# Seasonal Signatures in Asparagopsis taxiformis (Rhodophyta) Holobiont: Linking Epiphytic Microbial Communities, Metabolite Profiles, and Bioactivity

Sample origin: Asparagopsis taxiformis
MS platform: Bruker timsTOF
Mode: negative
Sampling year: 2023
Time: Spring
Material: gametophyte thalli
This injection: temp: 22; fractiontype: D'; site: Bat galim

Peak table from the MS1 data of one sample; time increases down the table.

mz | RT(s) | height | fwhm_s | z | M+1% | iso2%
410.8269 | 358 | 1.2e3 | 16 | - | - | -
434.8454 | 359 | 2.9e3 | 175 | - | - | -
344.8788 | 359 | 2.5e3 | 59 | - | - | -
358.7567 | 362 | 2.5e3 | 8 | - | - | -
311.8928 | 362 | 1.7e3 | 31 | - | - | -
144.9652 | 362 | 1.5e3 | 90 | - | - | -
286.8915 | 362 | 1.3e3 | 6 | - | - | -
364.7510 | 363 | 2.5e3 | 7 | - | - | -
447.1349 | 363 | 2.3e3 | 4 | - | - | -
376.9077 | 363 | 2.2e3 | 181 | - | - | -
450.8415 | 363 | 1.8e3 | 11 | - | - | -
417.8586 | 364 | 1.7e3 | 44 | - | - | -
245.1554 | 364 | 1.7e3 | 6 | - | - | -
194.9063 | 365 | 1.9e3 | 61 | - | - | -
760.5378 | 365 | 1.8e3 | 4 | - | - | -
262.9083 | 368 | 1.7e3 | 41 | - | - | -
308.1874 | 368 | 1.4e3 | 6 | - | - | -
364.8755 | 369 | 1.8e3 | 54 | - | - | -
540.8117 | 369 | 1.4e3 | 49 | - | - | -
246.8994 | 370 | 1.3e3 | 10 | - | - | -
574.5013 | 372 | 1.7e3 | 4 | - | - | -
269.2132 | 373 | 2.5e3 | 4 | - | - | -
572.5049 | 373 | 2.3e3 | 8 | - | - | -
570.5061 | 373 | 1.6e3 | 6 | - | - | -
184.9685 | 373 | 1.6e3 | 73 | - | - | -
410.8266 | 373 | 1.5e3 | 7 | - | - | -
702.5319 | 374 | 2.6e3 | 4 | - | - | -
240.7523 | 374 | 2.1e3 | 5 | - | - | -
238.7542 | 374 | 2.0e3 | 4 | - | - | -
367.8832 | 374 | 2.0e3 | 51 | - | - | -
456.6763 | 374 | 1.7e3 | 6 | - | - | -
258.8440 | 374 | 1.6e3 | 18 | - | - | -
562.8003 | 374 | 1.6e3 | 29 | - | - | -
540.6925 | 375 | 1.4e3 | 5 | - | - | -
406.7749 | 375 | 1.2e3 | 8 | - | - | -
374.1173 | 377 | 2.8e3 | 5 | - | - | -
166.9579 | 377 | 2.4e3 | 177 | - | - | -
372.1187 | 377 | 2.4e3 | 5 | - | - | -
246.9433 | 379 | 1.6e3 | 117 | - | - | -
262.9081 | 379 | 1.2e3 | 16 | - | - | -
